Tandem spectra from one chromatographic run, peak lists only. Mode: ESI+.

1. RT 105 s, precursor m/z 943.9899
#m/z, rel_int
183.9601, 8
203.0277, 9
240.9149, 9
387.9170, 12
393.1785, 10
451.9866, 7
465.9411, 7
517.1210, 8
524.0002, 6
546.5165, 8
776.8002, 11
794.5961, 9
885.6810, 8
943.9890, 100

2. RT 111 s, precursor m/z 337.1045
#m/z, rel_int
158.0965, 7
178.1378, 6
187.1377, 6
208.0980, 8
254.0410, 8
272.9290, 11
275.0616, 8
277.1819, 9
279.1188, 6
290.0945, 6
305.0445, 6
307.0965, 10
335.1511, 6
337.1034, 100

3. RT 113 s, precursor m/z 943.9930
#m/z, rel_int
283.8599, 8
451.4917, 9
462.4885, 15
468.8673, 8
534.9156, 9
543.9312, 8
592.6869, 9
643.0923, 11
741.8813, 9
757.4867, 8
796.9172, 10
801.9744, 8
922.6876, 10
943.9814, 100

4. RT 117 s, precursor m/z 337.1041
#m/z, rel_int
84.0793, 5
166.0569, 5
174.0527, 5
227.1776, 5
237.0258, 6
240.1394, 5
243.1308, 5
249.1122, 5
270.1693, 7
276.9068, 5
314.0140, 6
317.6556, 5
335.2131, 6
337.1022, 100

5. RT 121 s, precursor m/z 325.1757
#m/z, rel_int
83.0447, 3
84.0437, 2
85.0834, 2
160.0602, 2
161.1004, 2
175.0322, 2
189.1051, 2
207.1125, 14
225.1316, 4
277.1553, 3
285.2800, 4
285.9974, 2
323.1347, 2
325.1760, 100

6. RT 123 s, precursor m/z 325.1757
#m/z, rel_int
82.0724, 2
93.0357, 2
128.0605, 1
135.0889, 2
189.1032, 5
195.1078, 1
207.1101, 12
209.1937, 1
227.1441, 1
267.2697, 2
278.1313, 1
285.2710, 2
316.6593, 2
325.1762, 100

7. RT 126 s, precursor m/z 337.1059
#m/z, rel_int
98.0592, 10
136.0762, 12
178.0874, 11
220.0819, 9
243.1349, 10
253.1575, 15
255.1492, 10
269.0779, 11
276.1712, 12
283.1617, 15
294.8747, 13
303.1636, 13
335.1896, 20
337.1037, 100

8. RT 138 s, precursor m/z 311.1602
#m/z, rel_int
86.0958, 4
178.0990, 4
181.0475, 4
193.0991, 6
230.1204, 3
243.0896, 3
247.1520, 3
250.0590, 3
264.1510, 3
291.0907, 3
308.8573, 3
309.1280, 4
309.1841, 7
311.1610, 100

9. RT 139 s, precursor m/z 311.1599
#m/z, rel_int
124.0596, 7
158.0611, 8
171.1046, 7
193.0947, 14
209.1284, 59
210.1069, 7
210.1315, 13
238.0366, 8
260.0909, 11
266.1803, 8
287.1337, 8
304.0969, 7
309.1806, 100
311.1645, 24

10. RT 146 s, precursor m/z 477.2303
#m/z, rel_int
84.0829, 10
107.0585, 9
143.1142, 8
150.0920, 11
177.1303, 8
228.0605, 8
255.0434, 8
265.1573, 8
279.1739, 8
292.1138, 8
375.9988, 8
452.1850, 10
475.1750, 10
477.2304, 100

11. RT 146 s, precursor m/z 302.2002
#m/z, rel_int
86.0961, 86
99.0446, 55
112.0747, 100
116.0688, 93
120.0750, 60
144.1437, 48
180.0923, 52
198.0876, 59
203.1100, 55
211.0893, 48
222.0907, 55
239.0998, 53
258.1037, 48
300.1569, 48

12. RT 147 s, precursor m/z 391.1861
#m/z, rel_int
101.0599, 7
120.0768, 5
136.0603, 6
136.0788, 8
155.0557, 6
173.0705, 13
196.0787, 5
245.1280, 15
273.1235, 44
297.0377, 6
348.6957, 5
374.2177, 6
376.1824, 7
391.1870, 100

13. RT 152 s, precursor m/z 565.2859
#m/z, rel_int
180.0872, 9
209.1289, 8
237.0811, 9
252.1807, 9
255.2228, 9
289.0850, 6
347.1461, 7
351.1525, 6
390.1997, 7
421.1904, 8
450.1714, 7
562.2336, 10
563.1667, 13
565.2875, 100

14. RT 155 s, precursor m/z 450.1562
#m/z, rel_int
130.0652, 9
153.0710, 12
155.0945, 9
170.0578, 12
177.0653, 15
205.0628, 11
223.0949, 10
224.0707, 11
234.0632, 9
242.0762, 10
255.0674, 9
406.1638, 15
432.1343, 12
450.1533, 100

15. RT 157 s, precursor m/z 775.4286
#m/z, rel_int
84.0811, 6
121.0753, 3
176.0802, 3
182.0837, 5
215.1420, 3
217.1315, 3
281.1357, 3
284.1320, 3
342.1015, 4
368.1449, 3
410.2107, 4
596.1746, 4
637.3095, 4
775.4288, 100

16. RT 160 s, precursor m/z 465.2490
#m/z, rel_int
89.0607, 14
126.0924, 6
133.0850, 13
145.0754, 7
150.0704, 7
194.1168, 8
195.1272, 9
361.1498, 7
363.6666, 8
418.3297, 14
459.1623, 8
462.2520, 10
463.2350, 14
465.2499, 100

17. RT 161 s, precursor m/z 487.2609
#m/z, rel_int
83.0853, 7
89.0574, 7
133.0866, 6
145.0833, 8
155.0893, 6
172.0881, 6
197.1370, 6
206.1183, 8
466.1883, 6
484.2592, 9
484.2933, 7
485.1944, 8
485.3224, 7
487.2624, 100

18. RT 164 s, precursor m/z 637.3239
#m/z, rel_int
197.1070, 7
210.1154, 6
211.1228, 13
225.1385, 7
269.1291, 17
270.1333, 8
271.1434, 13
284.1511, 7
285.1593, 16
329.1495, 8
343.1660, 67
344.1732, 100
345.1756, 19
637.3239, 80

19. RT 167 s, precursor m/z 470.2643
#m/z, rel_int
152.0727, 5
166.0855, 10
182.0871, 6
197.1061, 6
212.1265, 5
225.1416, 6
271.1511, 5
272.1501, 12
285.1633, 10
344.1710, 15
345.1812, 41
346.1829, 6
468.3059, 7
470.2646, 100

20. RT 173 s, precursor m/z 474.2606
#m/z, rel_int
83.0853, 8
119.0516, 7
120.0786, 8
121.0921, 9
180.1012, 100
194.0610, 7
231.0504, 9
254.1654, 6
301.1577, 8
303.1470, 6
305.1918, 18
306.1985, 7
313.1087, 9
391.2169, 9

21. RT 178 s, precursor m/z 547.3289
#m/z, rel_int
126.0938, 9
144.0771, 9
182.0869, 10
223.1235, 15
238.1426, 9
239.1520, 18
271.1400, 14
272.1491, 29
298.1680, 63
299.1754, 10
422.2358, 17
423.2468, 16
545.3098, 12
547.3248, 100

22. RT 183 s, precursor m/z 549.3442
#m/z, rel_int
195.0904, 3
197.1058, 4
211.1230, 3
225.1374, 10
226.1429, 6
271.1433, 3
285.1615, 3
299.1757, 31
300.1835, 34
301.1881, 9
424.2580, 5
425.2669, 13
426.2709, 3
549.3445, 100

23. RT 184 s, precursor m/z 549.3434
#m/z, rel_int
197.1065, 3
211.1252, 3
225.1358, 6
226.1451, 4
227.1542, 4
285.1563, 3
299.1756, 28
300.1835, 29
301.1855, 7
424.2600, 7
425.2657, 15
426.2731, 4
547.3397, 2
549.3430, 100

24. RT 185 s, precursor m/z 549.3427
#m/z, rel_int
197.1063, 27
198.1102, 22
210.1143, 11
212.1292, 29
225.1373, 33
226.1399, 16
241.1623, 11
256.1317, 11
299.1772, 77
300.1853, 66
301.1898, 86
302.1900, 14
426.2760, 26
549.3476, 100

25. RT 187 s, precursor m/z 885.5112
#m/z, rel_int
211.1305, 9
224.1286, 13
225.1406, 10
283.1446, 17
343.1643, 75
344.1645, 17
509.2541, 14
510.2589, 27
635.3510, 43
760.4237, 58
761.4280, 27
762.4449, 10
883.4871, 14
885.5132, 100

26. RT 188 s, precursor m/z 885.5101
#m/z, rel_int
180.1006, 6
224.1308, 6
283.1435, 6
343.1639, 39
344.1688, 12
376.1957, 7
466.2300, 6
510.2598, 12
635.3414, 12
636.3470, 10
760.4308, 21
761.4235, 7
883.4960, 15
885.5135, 100

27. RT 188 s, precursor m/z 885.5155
#m/z, rel_int
225.1370, 10
269.1269, 9
343.1686, 25
376.1999, 8
509.2492, 11
510.2606, 15
633.3311, 9
635.3423, 15
636.3441, 8
760.4218, 41
761.4147, 8
761.4395, 10
883.5023, 28
885.5110, 100

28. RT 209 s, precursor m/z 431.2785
#m/z, rel_int
86.1006, 8
117.0752, 7
131.0852, 8
149.0480, 6
167.1012, 8
171.1183, 8
185.1144, 8
186.0595, 8
326.1406, 8
362.7203, 7
380.2611, 7
382.2050, 8
415.2970, 8
431.2806, 100

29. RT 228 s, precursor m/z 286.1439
#m/z, rel_int
115.0530, 23
132.0711, 8
135.0423, 38
135.1241, 8
143.0503, 42
144.0533, 8
151.0963, 8
160.0447, 8
171.0470, 23
191.0090, 9
201.0528, 100
202.0650, 12
266.9915, 10
286.1474, 65

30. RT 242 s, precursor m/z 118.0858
#m/z, rel_int
81.0345, 15
118.0886, 100
